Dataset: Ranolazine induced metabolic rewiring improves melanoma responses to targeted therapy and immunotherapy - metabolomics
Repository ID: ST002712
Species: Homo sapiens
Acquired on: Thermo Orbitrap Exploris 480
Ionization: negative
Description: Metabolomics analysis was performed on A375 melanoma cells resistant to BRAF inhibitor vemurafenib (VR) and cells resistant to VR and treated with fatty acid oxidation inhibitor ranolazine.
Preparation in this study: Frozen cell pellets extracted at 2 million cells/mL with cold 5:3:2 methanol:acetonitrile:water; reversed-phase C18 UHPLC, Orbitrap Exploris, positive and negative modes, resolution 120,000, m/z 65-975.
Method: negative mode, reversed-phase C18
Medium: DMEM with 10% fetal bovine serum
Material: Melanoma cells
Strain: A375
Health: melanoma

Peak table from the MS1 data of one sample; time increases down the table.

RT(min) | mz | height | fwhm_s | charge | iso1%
2.08 | 791.542 | 1.1e5 | 3 | - | -
2.08 | 114.020 | 8.8e4 | 4 | - | -
2.08 | 175.080 | 7.5e4 | 3 | - | -
2.09 | 240.059 | 6.9e5 | 2 | - | -
2.09 | 224.028 | 2.6e5 | 1 | - | -
2.09 | 445.186 | 2.5e5 | 1 | - | -
2.09 | 473.403 | 2.4e5 | 2 | 1 | 32
2.09 | 225.025 | 1.6e5 | 1 | - | -
2.09 | 420.153 | 1.4e5 | 10 | - | -
2.09 | 944.502 | 1.2e5 | 4 | - | -
2.09 | 84.502 | 1.1e5 | 7 | - | -
2.09 | 87.728 | 9.5e4 | 7 | - | -
2.09 | 673.481 | 9.0e4 | 6 | - | -
2.09 | 720.498 | 8.6e4 | 6 | - | -
2.09 | 327.254 | 8.5e4 | 1 | - | -
2.09 | 969.510 | 8.3e4 | 1 | - | -
2.09 | 155.071 | 7.0e4 | 3 | - | -
2.09 | 554.346 | 7.2e5 | 3 | 1 | 29
2.09 | 271.192 | 7.0e5 | 2 | 1 | 19
2.09 | 774.529 | 6.3e5 | 9 | - | -
2.09 | 459.166 | 5.6e5 | 2 | 1 | 26
2.09 | 585.328 | 4.1e5 | 2 | 1 | 41
2.09 | 808.513 | 2.9e5 | 6 | - | -
2.09 | 813.549 | 2.8e5 | 8 | - | -
2.09 | 758.498 | 2.8e5 | 11 | - | -
2.09 | 405.268 | 2.8e5 | 8 | - | -
2.09 | 431.171 | 2.3e5 | 1 | - | -
2.09 | 87.617 | 2.2e5 | 6 | - | -
2.09 | 758.417 | 1.8e5 | 6 | 2 | 50
2.09 | 448.167 | 1.5e5 | 7 | - | -
2.09 | 959.522 | 1.4e5 | 2 | - | -
2.09 | 449.312 | 1.3e5 | 2 | - | -
2.09 | 375.307 | 1.3e5 | 6 | - | -
2.09 | 422.258 | 1.2e5 | 10 | - | -
2.09 | 421.057 | 1.2e5 | 1 | - | -
2.09 | 463.289 | 9.6e4 | 2 | - | -
2.09 | 501.111 | 9.5e4 | 4 | - | -
2.09 | 581.370 | 9.4e4 | 5 | - | -
2.09 | 497.168 | 9.4e4 | 3 | - | -
2.09 | 785.517 | 9.3e4 | 4 | - | -
